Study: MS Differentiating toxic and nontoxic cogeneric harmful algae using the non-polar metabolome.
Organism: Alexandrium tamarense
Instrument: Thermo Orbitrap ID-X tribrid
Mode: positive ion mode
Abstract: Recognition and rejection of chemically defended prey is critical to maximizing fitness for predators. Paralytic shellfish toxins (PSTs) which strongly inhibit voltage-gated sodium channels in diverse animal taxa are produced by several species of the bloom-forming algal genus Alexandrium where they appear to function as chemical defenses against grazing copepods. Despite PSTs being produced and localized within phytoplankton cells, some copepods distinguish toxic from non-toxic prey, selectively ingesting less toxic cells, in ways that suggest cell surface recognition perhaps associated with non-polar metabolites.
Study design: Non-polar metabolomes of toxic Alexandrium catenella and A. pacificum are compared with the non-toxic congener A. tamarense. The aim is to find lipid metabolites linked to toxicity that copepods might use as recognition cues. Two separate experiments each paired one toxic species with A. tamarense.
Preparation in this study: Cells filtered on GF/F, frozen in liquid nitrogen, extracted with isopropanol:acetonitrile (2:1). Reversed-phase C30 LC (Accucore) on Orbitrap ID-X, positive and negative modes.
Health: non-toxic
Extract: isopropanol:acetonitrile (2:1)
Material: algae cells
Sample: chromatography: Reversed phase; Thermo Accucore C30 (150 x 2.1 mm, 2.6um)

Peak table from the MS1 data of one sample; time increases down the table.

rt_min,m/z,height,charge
6.91,1022.753,1.2e6,1
6.91,820.645,1.1e6,1
6.91,928.739,6.8e5,1
6.91,872.734,6.7e5,1
6.91,1062.797,4.4e5,1
6.91,942.754,4.3e5,-
6.91,874.691,4.2e5,1
6.91,887.674,3.7e5,1
6.91,900.765,3.4e5,-
6.91,640.624,3.2e5,-
6.91,932.734,2.5e6,1
6.91,830.687,9.2e5,1
6.91,750.559,8.5e5,1
6.91,1002.812,6.7e5,1
6.91,1166.865,6.1e5,1
6.91,890.687,5.6e5,-
6.91,989.720,5.1e5,1
6.91,808.645,4.0e5,1
6.91,960.765,3.5e5,1
6.91,1016.828,3.4e5,1
6.92,479.392,1.2e6,-
6.92,863.616,6.2e5,1
6.92,905.684,3.3e5,1
6.93,871.573,2.4e6,1
6.93,937.689,9.8e5,1
6.93,413.266,8.2e5,1
6.93,436.342,7.2e5,-
6.93,1010.781,3.9e5,1
6.94,744.593,1.2e6,1
6.94,780.629,9.8e5,1
6.94,839.674,5.3e5,1
6.94,835.642,3.8e5,1
6.95,889.632,3.0e6,1
6.95,1178.917,2.7e6,1
6.95,1192.881,1.1e6,1
6.95,834.718,8.8e5,1
6.95,915.647,8.7e5,1
6.95,898.692,8.4e5,-
6.95,900.729,7.4e5,1
6.95,980.770,5.2e5,1
6.95,837.658,4.2e5,-
6.95,994.786,4.2e5,1
6.95,1204.932,3.2e5,1
6.96,872.676,7.2e5,1
6.96,982.750,7.1e5,1
6.96,553.440,6.8e5,1
6.96,458.420,5.7e5,-
6.96,972.707,5.7e5,1
6.96,1075.850,4.5e5,1
6.96,552.433,3.7e5,-
6.96,1052.828,3.3e5,1
6.97,965.663,2.4e6,1
6.97,1030.786,1.3e6,1
6.97,988.739,1.1e6,-
6.97,1044.802,8.4e5,1
6.97,958.750,6.2e5,1
6.97,860.734,3.5e5,1
6.97,1016.849,3.3e5,1
6.97,947.773,3.3e5,-
6.97,946.771,3.3e5,-
6.98,964.817,2.9e6,1
6.98,894.739,2.8e6,1
6.98,1081.308,2.4e6,1
6.98,948.708,1.4e6,1
6.98,1004.849,1.0e6,1
6.98,899.695,8.9e5,1
6.98,1095.323,6.5e5,1
6.98,926.745,5.4e5,1
6.98,1082.328,3.1e5,1
6.99,978.833,1.9e6,1
6.99,990.833,1.5e6,1
6.99,822.661,7.7e5,1
6.99,855.590,3.6e5,-
6.99,876.708,3.4e5,-
7.00,865.632,7.4e5,1
7.00,917.579,6.8e5,1
7.00,930.755,6.0e5,-
7.00,1219.952,5.9e5,1
7.00,1091.844,4.9e5,-
7.00,1218.948,4.8e5,-
7.00,944.770,4.7e5,-
7.00,890.723,4.0e5,1
7.00,886.750,3.7e5,1
7.00,856.594,3.4e5,-
7.00,747.608,3.4e5,1
7.01,1573.967,2.0e6,1
7.01,832.703,1.1e6,1
7.01,952.760,4.8e5,1
7.01,889.689,4.5e5,-
7.01,1298.923,3.6e5,1
7.02,796.682,2.8e6,1
7.02,964.739,1.6e6,1
7.02,910.750,1.2e6,1
7.02,993.795,7.9e5,-
7.02,992.791,7.9e5,-
7.02,1089.865,5.7e5,1
7.02,915.705,5.3e5,1
7.02,1085.847,4.3e5,-
7.02,916.797,3.3e5,1
7.02,945.610,3.2e5,-
7.02,740.619,3.2e5,1
7.02,712.588,1.4e6,1
7.02,863.616,5.4e5,1
7.02,846.661,5.1e5,1
7.02,695.561,4.9e5,1
7.02,902.781,4.8e5,1
7.02,892.703,3.8e5,1
7.02,928.761,3.2e5,-
7.03,1006.786,2.7e6,1
7.03,1020.802,1.8e6,1
7.03,928.739,5.4e5,-
7.03,929.743,5.3e5,-
7.03,942.755,5.0e5,1
7.03,929.616,3.7e5,1
7.04,956.770,2.9e6,1
7.04,891.647,2.5e6,1
7.04,924.708,2.1e6,1
7.04,970.786,1.9e6,1
7.04,884.734,1.4e6,1
7.04,982.786,9.9e5,1
7.04,918.718,9.1e5,1
7.04,1077.758,7.4e5,1
7.05,991.678,2.5e6,1
7.05,1056.802,1.9e6,1
7.05,1032.802,1.8e6,1
7.05,697.718,1.5e6,1
7.05,1070.817,1.3e6,1
7.05,934.750,1.3e6,-
7.05,898.692,1.2e6,-
7.05,1158.818,1.2e6,1
7.05,1046.817,1.1e6,1
7.05,917.663,9.8e5,1
7.05,996.801,7.3e5,1
7.05,871.573,5.4e5,-
7.06,974.723,3.0e6,1
7.06,1606.153,2.9e6,1
7.06,967.679,2.4e6,1
7.06,1014.754,1.7e6,1
7.06,990.754,1.5e6,1
7.06,711.734,8.3e5,1
7.06,882.697,7.8e5,1
7.06,1103.773,6.5e5,1
7.06,901.547,4.1e5,1
7.06,173.449,3.5e5,-
7.06,1008.656,3.3e5,-
7.06,938.780,3.3e5,1
7.07,1229.820,6.4e5,1
7.07,742.634,5.7e5,1
7.07,784.645,5.5e5,1
7.07,632.595,4.1e5,-
7.07,1124.834,4.0e5,1
7.08,841.632,2.4e6,1
7.08,864.707,1.2e6,1
7.08,1250.881,6.4e5,1
7.08,810.661,6.4e5,1
7.08,810.697,5.7e5,1
7.08,834.718,3.9e5,-
7.08,1004.828,3.3e5,-
7.09,804.672,2.2e6,1
7.09,810.718,5.1e5,-
7.09,1099.862,4.7e5,1
7.09,1056.820,4.6e5,1
7.09,986.772,4.4e5,-
7.09,815.674,4.1e5,1
7.09,914.760,4.0e5,1
7.09,716.619,3.9e5,1
7.09,809.627,3.5e5,-
7.09,824.713,3.4e5,1
7.10,1156.347,4.1e5,1
7.11,958.786,3.2e6,1
7.11,893.663,2.7e6,1
7.11,1155.327,2.2e6,1
7.11,972.801,1.7e6,1
7.11,916.739,1.7e6,1
7.11,990.797,1.2e6,1
7.11,536.577,8.0e5,1
7.11,1169.342,4.7e5,1
7.12,647.559,1.1e6,1
7.12,966.738,7.0e5,-
7.12,915.718,5.8e5,-
7.12,1017.694,5.7e5,1
7.12,994.786,5.5e5,1
7.12,959.653,5.2e5,1
7.12,980.770,4.4e5,1
7.12,607.566,4.0e5,-
7.12,1442.090,3.7e5,1
7.12,906.718,3.7e5,1
7.12,901.709,3.6e5,-
7.12,623.681,3.2e5,1
7.12,760.645,3.2e5,1
7.13,642.603,2.4e6,1
7.13,950.723,1.9e6,1
7.13,878.745,1.1e6,1
7.13,886.750,6.3e5,1
7.13,1568.248,5.1e5,1
7.13,1082.817,4.9e5,1
7.13,1272.128,4.2e5,1
7.13,1859.411,3.9e5,1
7.13,863.674,3.7e5,1
7.13,1097.836,3.4e5,-
7.13,715.546,3.1e5,-
7.14,993.694,2.6e6,1
7.14,864.708,9.4e5,-
7.14,936.766,7.9e5,-
7.14,565.603,6.7e5,-
7.14,854.745,4.3e5,1
7.14,652.708,4.1e5,1
7.14,1009.668,4.0e5,1
7.14,1058.817,2.7e6,1
7.14,1016.770,1.7e6,1
7.14,920.770,1.6e6,1
7.14,1072.833,1.5e6,1
7.14,1000.739,6.3e5,1
7.14,1341.079,5.8e5,1
7.14,1105.860,3.6e5,1
7.14,622.577,3.4e5,-
7.15,906.755,2.5e6,1
7.15,1096.852,2.0e6,1
7.15,824.677,7.8e5,1
7.15,948.786,6.6e5,1
7.15,1018.864,5.9e5,1
7.15,1781.366,4.4e5,1
7.15,1787.325,3.9e5,1
7.15,1490.201,3.5e5,1
7.15,1299.032,3.3e5,1
7.16,970.786,3.0e6,1
7.16,858.719,9.6e5,1
7.16,1729.335,7.2e5,1
7.16,902.723,6.5e5,1
7.16,1734.290,5.8e5,1
7.16,933.619,5.0e5,1
7.16,937.769,4.7e5,-
7.16,748.645,4.2e5,-
7.16,943.758,4.1e5,-
7.16,843.542,3.9e5,1
7.16,907.621,3.9e5,1
7.16,1032.880,3.7e5,1
7.17,874.692,2.2e6,1
7.17,848.677,1.9e6,1
7.17,798.661,8.6e5,1
7.17,786.661,8.6e5,-
7.17,813.680,8.4e5,1
7.17,881.606,8.2e5,1
7.17,1703.319,7.9e5,1
7.17,1708.274,7.1e5,1
7.17,922.771,6.0e5,1
7.17,173.449,5.0e5,-
7.17,982.750,3.7e5,1
7.17,882.755,3.3e5,-
7.17,565.245,3.3e5,-
7.18,928.760,8.8e5,1
7.18,945.610,8.1e5,1
7.18,1456.106,5.4e5,1
7.18,718.635,4.3e5,1
7.18,836.734,4.2e5,1
7.18,993.852,3.8e5,-
7.18,992.849,3.7e5,-
7.18,888.765,3.3e5,-
7.19,862.749,8.8e5,1
7.19,954.776,7.0e5,1
7.19,464.373,5.1e5,1
7.19,746.609,3.3e5,-
7.19,1068.349,3.3e5,1
7.19,889.769,3.1e5,-
7.20,865.690,3.5e5,1
7.20,867.705,3.2e5,1
7.21,969.694,2.1e6,1
7.21,1034.817,1.1e6,1
7.21,992.770,8.8e5,1
7.21,1445.153,3.5e5,1
7.22,1042.786,1.4e6,1
7.22,1098.849,1.4e6,1
7.22,1048.833,9.3e5,1
7.22,1476.984,3.9e5,1
7.22,1119.876,3.3e5,1
7.23,1229.346,1.8e6,1
7.23,1084.833,1.6e6,1
7.23,912.765,9.5e5,1
7.23,926.723,8.8e5,1
7.23,1244.362,6.9e5,1
7.23,1243.362,5.4e5,-
7.23,1002.755,3.7e5,1
7.24,1501.967,2.6e6,1
7.24,721.578,1.5e6,1
7.24,894.755,4.9e5,1
7.24,743.633,4.7e5,-
7.24,859.622,3.2e5,-
7.25,866.723,2.7e6,1
7.25,744.654,1.5e6,1
7.25,173.448,6.3e5,-
7.25,789.700,5.0e5,-
7.25,772.685,8.0e5,1
7.25,1683.351,4.9e5,1
7.25,1688.305,4.9e5,1
7.25,949.795,4.8e5,-
7.25,1561.281,4.1e5,1
7.25,904.739,3.7e5,1
7.25,1537.281,3.2e5,-
7.26,850.692,2.4e6,1
7.26,1733.366,9.4e5,1
7.26,1738.321,6.3e5,1
7.26,1707.350,5.7e5,1
7.26,1405.984,4.8e5,-
7.26,1760.386,4.8e5,1
7.26,883.622,4.3e5,1
7.26,774.661,4.2e5,1
7.26,1712.305,3.2e5,1
7.26,961.651,3.2e5,-
7.27,916.739,2.7e6,1
7.27,938.781,1.8e6,1
7.27,900.708,1.4e6,1
7.27,860.734,1.1e6,1
7.27,909.637,5.2e5,1
7.27,930.812,3.8e5,-
7.27,1785.397,3.6e5,1
7.28,836.734,5.9e5,1
7.28,886.750,5.3e5,-
7.28,943.736,4.3e5,1
7.28,1862.430,4.2e5,-
7.28,1812.416,4.1e5,-
7.28,1084.851,3.3e5,-
7.29,762.661,1.4e6,1
7.29,856.739,1.1e6,1
7.29,870.755,6.5e5,1
7.29,791.616,6.0e5,-
7.29,792.620,5.3e5,-
7.30,1024.833,3.0e6,1
7.30,812.677,1.9e6,1
7.30,968.770,1.7e6,-
7.30,1018.769,6.9e5,-
7.30,1452.984,6.4e5,1
7.30,737.608,6.4e5,1
7.30,978.755,6.0e5,-
7.30,338.342,4.9e5,1
7.30,910.750,4.6e5,1
7.30,996.801,4.1e5,-
7.30,1913.460,3.8e5,1
7.30,882.755,3.4e5,-
7.30,1063.697,3.1e5,1
7.30,961.668,3.1e5,1
7.31,824.713,2.1e6,1
7.31,969.774,1.8e6,-
7.31,838.729,1.2e6,1
7.31,1046.817,7.7e5,1
7.31,979.759,6.3e5,-
7.31,810.697,5.3e5,-
7.31,754.635,4.7e5,-
7.31,740.619,4.3e5,1
7.31,755.638,4.0e5,-
7.31,887.754,4.0e5,1
7.31,1963.475,3.8e5,1
7.31,1142.368,3.6e5,1
7.31,817.632,3.5e5,-
7.31,1032.802,3.4e5,1
7.31,1028.771,3.2e5,-
7.32,1045.726,2.2e6,1
7.32,1110.848,1.3e6,1
7.32,1125.868,1.0e6,1
7.32,1124.864,9.1e5,-
7.32,1011.684,6.7e5,1
7.32,1564.146,3.6e5,1
7.32,1919.418,3.5e5,1
7.32,1969.434,3.5e5,1
7.33,1303.364,1.4e6,1
7.33,1402.968,1.3e6,1
7.33,1068.801,9.8e5,1
7.34,1016.770,2.5e6,1
7.34,492.405,2.4e6,1
7.34,838.750,8.6e5,1
7.34,843.705,5.2e5,1
7.34,952.739,4.9e5,1
7.34,815.695,4.6e5,-
7.34,1317.380,4.3e5,1
7.34,448.327,4.2e5,-
7.35,984.802,2.7e6,1
7.35,908.770,9.7e5,-
7.35,1327.063,8.5e5,1
7.35,1082.836,3.7e5,1
7.36,919.679,3.2e6,1
7.36,948.801,2.6e6,1
7.36,998.817,1.5e6,1
7.36,715.545,7.1e5,1
7.36,800.677,4.6e5,1
7.37,770.666,1.8e6,1
7.37,1018.828,5.4e5,1
7.37,876.708,1.1e6,1
7.37,943.758,9.0e5,-
7.37,942.755,8.8e5,-
7.37,413.266,7.8e5,1
7.37,1510.153,6.2e5,1
7.37,1447.168,4.7e5,1
7.38,872.770,2.3e6,1
7.38,816.708,1.8e6,1
7.38,1066.786,1.4e6,1
7.38,1473.184,9.9e5,1
7.38,819.648,5.5e5,1
7.38,1587.231,3.4e5,1
7.39,1454.999,3.7e5,1
7.41,868.739,2.6e6,1
7.41,1042.786,2.6e6,1
